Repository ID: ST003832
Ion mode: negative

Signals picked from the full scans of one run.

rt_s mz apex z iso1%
676 536.960 6.8e4 - -
678 176.020 3.4e5 - -
678 598.103 6.5e4 - -
678 534.993 6.4e4 - -
678 241.218 6.0e4 - -
679 265.471 4.7e4 - -
679 426.032 4.3e5 1 26
679 378.037 4.1e5 - -
679 104.035 2.9e5 - -
679 154.999 2.4e5 - -
679 423.262 2.2e5 - -
679 135.018 1.7e5 - -
679 207.097 1.2e5 - -
679 171.139 8.4e4 - -
679 280.056 7.8e4 - -
679 319.044 7.3e4 - -
679 244.962 7.3e4 - -
679 244.971 7.2e4 - -
679 422.265 5.7e4 - -
679 409.044 5.4e4 - -
679 321.028 5.2e4 - -
679 230.000 5.0e4 - -
679 527.066 4.3e4 - -
680 422.793 3.1e5 1 9
680 501.000 5.8e4 - -
681 157.012 3.5e5 - -
681 438.022 2.7e5 - -
681 362.042 2.2e5 - -
681 352.042 1.7e5 1 33
681 113.036 1.2e5 - -
681 114.020 1.2e5 - -
681 73.029 1.1e5 - -
681 100.986 8.7e4 - -
681 210.023 8.6e4 - -
681 423.113 7.0e4 - -
681 259.023 6.3e4 - -
681 392.029 6.3e4 - -
681 235.171 5.2e4 - -
682 422.052 9.7e4 - -
682 742.071 1.1e5 - -
